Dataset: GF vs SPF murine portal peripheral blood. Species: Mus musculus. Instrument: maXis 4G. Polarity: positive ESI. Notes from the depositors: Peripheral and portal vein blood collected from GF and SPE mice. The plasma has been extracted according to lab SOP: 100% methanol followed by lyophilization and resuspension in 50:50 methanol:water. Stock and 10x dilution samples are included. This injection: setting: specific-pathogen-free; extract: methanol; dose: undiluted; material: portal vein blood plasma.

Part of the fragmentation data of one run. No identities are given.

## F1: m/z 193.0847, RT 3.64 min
99.0471,12 | 107.9609,17 | 108.9596,12 | 129.0220,12 | 135.0471,15 | 143.0376,9 | 149.0881,11 | 157.0849,10 | 174.9953,12 | 193.0856,100

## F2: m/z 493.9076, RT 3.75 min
86.0976,100 | 102.0588,27 | 129.1086,23 | 217.0882,33 | 226.1175,23 | 322.1624,32 | 331.1671,35 | 445.2479,68 | 446.2528,34 | 481.9090,21

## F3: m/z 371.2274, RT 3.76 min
89.0623,52 | 91.0776,14 | 129.0535,18 | 133.0857,100 | 147.0622,30 | 177.1146,24 | 186.8908,13 | 212.9190,18 | 329.1626,14 | 367.1539,13

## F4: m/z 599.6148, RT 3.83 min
86.0996,43 | 120.0792,31 | 171.0791,31 | 189.0861,33 | 217.0828,100 | 445.2511,55 | 512.2153,37 | 589.7687,29 | 594.2752,44 | 599.6144,43

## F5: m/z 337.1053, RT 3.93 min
81.0719,12 | 183.0200,12 | 203.0130,12 | 256.0707,12 | 292.0473,11 | 300.0876,11 | 315.0708,11 | 326.0011,13 | 335.1672,13 | 337.1027,100

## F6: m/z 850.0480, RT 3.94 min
173.9948,6 | 175.9895,10 | 227.9289,6 | 245.9401,8 | 246.9254,9 | 543.9783,7 | 676.0004,6 | 808.0027,100 | 809.0062,16 | 850.0412,12

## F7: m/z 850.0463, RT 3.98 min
245.9409,9 | 246.9232,5 | 451.9539,5 | 495.9907,6 | 543.9622,14 | 563.9717,8 | 675.9869,11 | 807.9974,100 | 809.0052,35 | 850.0518,15

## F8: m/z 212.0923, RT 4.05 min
84.9602,24 | 125.9887,17 | 137.0990,7 | 143.9995,9 | 151.0738,6 | 162.0074,10 | 165.0083,10 | 166.9099,7 | 195.1024,14 | 212.0932,100

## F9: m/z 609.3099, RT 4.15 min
319.0352,7 | 390.0220,8 | 440.3440,8 | 456.9661,8 | 463.5202,10 | 474.5333,7 | 516.9949,7 | 517.9349,6 | 607.2961,9 | 609.3080,100

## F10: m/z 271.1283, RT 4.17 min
175.0208,8 | 187.9782,8 | 193.0207,8 | 207.0547,16 | 218.0995,8 | 233.0709,14 | 237.2219,9 | 249.1119,13 | 251.0800,11 | 271.1306,100

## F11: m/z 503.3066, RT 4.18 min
89.0610,49 | 133.0870,100 | 177.1151,41 | 269.9353,9 | 290.1036,8 | 299.0286,11 | 300.3568,8 | 371.2441,8 | 415.2572,9 | 503.3023,52

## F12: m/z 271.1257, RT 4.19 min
123.0410,47 | 131.9731,37 | 137.0607,55 | 193.0064,36 | 197.0830,100 | 208.0537,41 | 218.9584,42 | 220.0366,39 | 239.1109,56 | 246.9819,36
